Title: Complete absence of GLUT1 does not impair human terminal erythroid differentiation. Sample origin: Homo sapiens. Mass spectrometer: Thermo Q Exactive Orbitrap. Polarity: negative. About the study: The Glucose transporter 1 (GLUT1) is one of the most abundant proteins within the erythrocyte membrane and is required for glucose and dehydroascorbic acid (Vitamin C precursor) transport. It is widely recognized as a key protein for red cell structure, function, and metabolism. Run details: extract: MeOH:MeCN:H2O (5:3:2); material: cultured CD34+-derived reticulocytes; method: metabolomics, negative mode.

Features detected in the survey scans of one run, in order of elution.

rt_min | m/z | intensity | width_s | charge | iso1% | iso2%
0.67 | 336.909 | 2.6e4 | 4 | - | - | -
0.67 | 500.915 | 2.1e4 | 5 | - | - | -
0.67 | 648.948 | 1.7e4 | 4 | - | - | -
0.67 | 486.937 | 1.4e4 | 4 | - | - | -
0.67 | 731.012 | 8.3e3 | 4 | - | - | -
0.67 | 716.935 | 7.7e3 | 3 | - | - | -
0.68 | 402.938 | 4.6e4 | 6 | - | - | -
0.68 | 306.919 | 4.4e4 | 8 | - | - | -
0.68 | 484.941 | 3.5e4 | 4 | - | - | -
0.68 | 322.932 | 3.0e4 | 7 | - | - | -
0.68 | 470.925 | 2.5e4 | 5 | - | - | -
0.68 | 114.988 | 2.0e4 | 10 | - | - | -
0.68 | 662.963 | 1.9e4 | 4 | - | - | -
0.68 | 308.916 | 1.7e4 | 8 | - | - | -
0.68 | 486.899 | 1.6e4 | 7 | - | - | -
0.68 | 538.912 | 1.5e4 | 4 | - | - | -
0.68 | 568.902 | 1.5e4 | 5 | - | - | -
0.68 | 664.921 | 1.5e4 | 3 | - | - | -
0.68 | 91.020 | 1.5e4 | 33 | - | - | -
0.68 | 634.932 | 1.4e4 | 3 | - | - | -
0.68 | 322.893 | 1.3e4 | 7 | - | - | -
0.68 | 472.945 | 1.3e4 | 5 | - | - | -
0.68 | 704.940 | 1.2e4 | 4 | - | - | -
0.68 | 390.919 | 1.2e4 | 4 | - | - | -
0.68 | 404.896 | 1.2e4 | 6 | - | - | -
0.68 | 740.982 | 1.0e4 | 4 | - | - | -
0.68 | 224.952 | 1.0e4 | 3 | - | - | -
0.68 | 614.949 | 9.6e3 | 5 | - | - | -
0.68 | 554.886 | 9.5e3 | 6 | - | - | -
0.68 | 554.925 | 8.2e3 | 3 | - | - | -
0.68 | 622.874 | 7.3e3 | 4 | - | - | -
0.69 | 456.972 | 6.6e4 | 5 | 1 | 12 | -
0.69 | 551.032 | 6.6e4 | 6 | - | - | -
0.69 | 360.953 | 6.3e4 | 6 | - | - | -
0.69 | 605.004 | 6.3e4 | 5 | 1 | 20 | -
0.69 | 538.975 | 6.3e4 | 5 | 1 | 17 | -
0.69 | 442.956 | 6.1e4 | 5 | - | - | -
0.69 | 590.988 | 6.0e4 | 5 | - | - | -
0.69 | 619.020 | 6.0e4 | 6 | 1 | 16 | -
0.69 | 320.997 | 5.4e4 | 7 | - | - | -
0.69 | 306.026 | 5.3e4 | 7 | - | - | -
0.69 | 620.978 | 5.0e4 | 5 | - | - | -
0.69 | 576.972 | 4.8e4 | 4 | - | - | -
0.69 | 480.954 | 4.6e4 | 6 | - | - | -
0.69 | 485.003 | 4.3e4 | 6 | - | - | -
0.69 | 345.015 | 4.3e4 | 7 | - | - | -
0.69 | 606.962 | 4.2e4 | 4 | - | - | -
0.69 | 672.992 | 3.7e4 | 4 | - | - | -
0.69 | 510.943 | 3.6e4 | 6 | - | - | -
0.69 | 634.993 | 3.6e4 | 6 | 1 | 32 | -
0.69 | 687.007 | 3.5e4 | 4 | 1 | 20 | -
0.69 | 658.977 | 3.1e4 | 3 | - | - | -
0.69 | 633.035 | 2.9e4 | 6 | - | - | -
0.69 | 688.966 | 2.9e4 | 4 | - | - | -
0.69 | 701.023 | 2.8e4 | 6 | - | - | -
0.69 | 413.003 | 2.5e4 | 6 | - | - | -
0.69 | 674.951 | 2.2e4 | 5 | - | - | -
0.69 | 398.987 | 2.1e4 | 6 | - | - | -
0.69 | 716.997 | 1.9e4 | 5 | - | - | -
0.69 | 582.918 | 1.9e4 | 5 | - | - | -
0.69 | 552.928 | 1.9e4 | 5 | - | - | -
0.69 | 427.018 | 1.9e4 | 5 | - | - | -
0.69 | 554.948 | 1.8e4 | 5 | - | - | -
0.69 | 649.009 | 1.8e4 | 5 | - | - | -
0.69 | 568.964 | 1.7e4 | 5 | - | - | -
0.69 | 418.912 | 1.6e4 | 5 | - | - | -
0.69 | 115.919 | 1.5e4 | 3 | - | - | -
0.69 | 622.936 | 1.5e4 | 4 | - | - | -
0.69 | 636.952 | 1.4e4 | 4 | - | - | -
0.69 | 630.945 | 1.4e4 | 4 | - | - | -
0.69 | 546.962 | 1.3e4 | 6 | - | - | -
0.69 | 532.946 | 1.3e4 | 6 | - | - | -
0.69 | 769.010 | 1.3e4 | 4 | - | - | -
0.69 | 331.967 | 1.3e4 | 5 | - | - | -
0.69 | 726.966 | 1.2e4 | 3 | - | - | -
0.69 | 770.969 | 1.2e4 | 4 | - | - | -
0.69 | 650.905 | 1.2e4 | 4 | - | - | -
0.69 | 486.961 | 1.2e4 | 6 | - | - | -
0.69 | 783.026 | 1.2e4 | 3 | - | - | -
0.69 | 715.039 | 1.1e4 | 5 | - | - | -
0.69 | 576.951 | 1.1e4 | 5 | - | - | -
0.69 | 390.943 | 1.1e4 | 4 | - | - | -
0.69 | 404.958 | 1.0e4 | 7 | - | - | -
0.69 | 784.983 | 1.0e4 | 3 | - | - | -
0.69 | 620.916 | 1.0e4 | 3 | - | - | -
0.69 | 746.925 | 9.9e3 | 4 | - | - | -
0.69 | 642.981 | 9.1e3 | 4 | - | - | -
0.69 | 472.883 | 8.7e3 | 7 | - | - | -
0.69 | 732.910 | 8.6e3 | 3 | - | - | -
0.69 | 606.900 | 7.8e3 | 4 | - | - | -
0.69 | 524.897 | 7.7e3 | 6 | - | - | -
0.69 | 798.999 | 7.5e3 | 3 | - | - | -
0.69 | 744.966 | 7.4e3 | 3 | - | - | -
0.69 | 525.963 | 6.9e3 | 4 | - | - | -
0.69 | 516.888 | 6.8e3 | 2 | - | - | -
0.69 | 376.966 | 5.7e3 | 3 | - | - | -
0.69 | 592.947 | 3.4e4 | 5 | - | - | -
0.69 | 567.006 | 3.0e4 | 6 | - | - | -
0.69 | 562.957 | 2.9e4 | 5 | - | - | -
0.69 | 702.981 | 2.3e4 | 5 | - | - | -
0.69 | 660.935 | 2.1e4 | 5 | - | - | -
0.69 | 754.996 | 1.6e4 | 4 | - | - | -
0.69 | 650.968 | 1.5e4 | 5 | - | - | -
0.69 | 646.919 | 1.5e4 | 4 | - | - | -
0.69 | 456.910 | 1.4e4 | 6 | - | - | -
0.69 | 756.954 | 1.3e4 | 4 | - | - | -
0.69 | 600.934 | 1.1e4 | 4 | - | - | -
0.69 | 690.925 | 1.1e4 | 3 | - | - | -
0.69 | 636.889 | 1.0e4 | 4 | - | - | -
0.69 | 466.974 | 9.9e3 | 6 | - | - | -
0.69 | 742.939 | 9.3e3 | 4 | - | - | -
0.70 | 582.980 | 7.5e3 | 4 | - | - | -
0.71 | 524.959 | 5.9e4 | 5 | - | - | -
0.71 | 316.984 | 4.8e4 | 7 | - | - | -
0.71 | 248.997 | 3.9e4 | 8 | - | - | -
0.71 | 181.008 | 3.8e4 | 9 | - | - | -
0.71 | 263.012 | 3.5e4 | 6 | - | - | -
0.71 | 428.940 | 3.5e4 | 5 | - | - | -
0.71 | 224.978 | 2.9e4 | 7 | - | - | -
0.71 | 496.928 | 2.7e4 | 6 | - | - | -
0.71 | 644.961 | 2.6e4 | 5 | - | - | -
0.71 | 466.938 | 2.5e4 | 6 | - | - | -
0.71 | 578.931 | 2.5e4 | 5 | - | - | -
0.71 | 548.941 | 2.2e4 | 5 | - | - | -
0.71 | 195.991 | 2.0e4 | 7 | - | - | -
0.71 | 548.920 | 1.7e4 | 4 | - | - | -
0.71 | 478.974 | 1.5e4 | 6 | - | - | -
0.71 | 480.990 | 1.5e4 | 6 | - | - | -
0.71 | 464.959 | 1.5e4 | 7 | - | - | -
0.71 | 540.933 | 1.5e4 | 5 | - | - | -
0.71 | 428.976 | 1.4e4 | 5 | - | - | -
0.71 | 630.923 | 1.3e4 | 4 | - | - | -
0.71 | 495.006 | 1.3e4 | 5 | - | - | -
0.71 | 278.996 | 1.3e4 | 4 | - | - | -
0.71 | 608.921 | 1.2e4 | 4 | - | - | -
0.71 | 718.956 | 1.2e4 | 3 | - | - | -
0.71 | 616.907 | 1.2e4 | 5 | - | - | -
0.71 | 526.917 | 1.1e4 | 5 | - | - | -
0.71 | 560.978 | 1.1e4 | 6 | - | - | -
0.71 | 628.965 | 1.1e4 | 5 | - | - | -
0.71 | 644.937 | 1.1e4 | 4 | - | - | -
0.71 | 444.914 | 1.0e4 | 6 | - | - | -
0.71 | 492.990 | 1.0e4 | 4 | - | - | -
0.71 | 418.974 | 9.7e3 | 4 | - | - | -
0.71 | 414.961 | 9.4e3 | 6 | - | - | -
0.71 | 360.989 | 9.1e3 | 5 | - | - | -
0.71 | 264.980 | 9.0e3 | 3 | - | - | -
0.71 | 372.927 | 9.0e3 | 8 | - | - | -
0.71 | 458.930 | 8.9e3 | 5 | - | - | -
0.71 | 728.924 | 8.5e3 | 3 | - | - | -
0.71 | 496.964 | 8.5e3 | 4 | - | - | -
0.71 | 668.922 | 8.3e3 | 3 | - | - | -
0.71 | 375.972 | 8.3e3 | 5 | - | - | -
0.71 | 676.908 | 8.1e3 | 3 | - | - | -
0.71 | 710.968 | 7.8e3 | 3 | - | - | -
0.71 | 413.970 | 7.6e3 | 4 | - | - | -
0.71 | 726.941 | 7.5e3 | 2 | - | - | -
0.71 | 698.910 | 6.9e3 | 4 | - | - | -
0.71 | 662.893 | 6.9e3 | 3 | - | - | -
0.71 | 458.969 | 6.4e3 | 4 | - | - | -
0.71 | 508.902 | 4.7e3 | 3 | - | - | -
0.72 | 398.951 | 5.5e4 | 6 | - | - | -
0.72 | 331.000 | 5.1e4 | 7 | - | - | -
0.72 | 278.950 | 5.1e4 | 7 | - | - | -
0.72 | 346.937 | 4.5e4 | 7 | - | - | -
0.72 | 382.956 | 3.0e4 | 7 | - | - | -
0.72 | 384.935 | 2.7e4 | 6 | - | - | -
0.72 | 396.971 | 2.6e4 | 5 | - | - | -
0.72 | 263.979 | 2.5e4 | 6 | - | - | -
0.72 | 414.925 | 2.4e4 | 6 | - | - | -
0.72 | 210.962 | 2.1e4 | 8 | - | - | -
0.72 | 384.972 | 1.8e4 | 8 | - | - | -
0.72 | 314.969 | 1.7e4 | 8 | - | - | -
0.72 | 564.915 | 1.6e4 | 6 | - | - | -
0.72 | 562.936 | 1.4e4 | 5 | - | - | -
0.72 | 346.974 | 1.4e4 | 6 | - | - | -
0.72 | 410.987 | 1.3e4 | 6 | - | - | -
0.72 | 246.981 | 1.3e4 | 7 | - | - | -
0.72 | 328.984 | 1.1e4 | 5 | - | - | -
0.72 | 480.933 | 1.1e4 | 6 | - | - | -
0.72 | 494.949 | 9.7e3 | 6 | - | - | -
0.72 | 534.926 | 9.7e3 | 5 | - | - | -
0.72 | 512.901 | 9.4e3 | 4 | - | - | -
0.72 | 616.929 | 9.4e3 | 4 | - | - | -
0.72 | 412.946 | 8.5e3 | 6 | - | - | -
0.72 | 452.923 | 8.4e3 | 5 | - | - | -
0.72 | 452.959 | 8.2e3 | 7 | - | - | -
0.72 | 376.927 | 8.1e3 | 5 | - | - | -
0.72 | 145.097 | 6.4e3 | 9 | - | - | -
0.72 | 144.972 | 4.9e3 | 7 | - | - | -
0.72 | 566.873 | 3.8e3 | 2 | - | - | -
0.73 | 450.943 | 1.3e4 | 7 | - | - | -
0.73 | 400.909 | 1.2e4 | 5 | - | - | -
0.73 | 332.958 | 1.2e4 | 7 | - | - | -
0.73 | 550.899 | 1.0e4 | 5 | - | - | -
0.73 | 264.971 | 6.7e3 | 5 | - | - | -
0.73 | 498.886 | 5.9e3 | 4 | - | - | -
0.73 | 578.910 | 5.1e3 | 3 | - | - | -
0.73 | 294.924 | 5.0e3 | 5 | - | - | -
0.74 | 332.922 | 2.3e4 | 6 | - | - | -
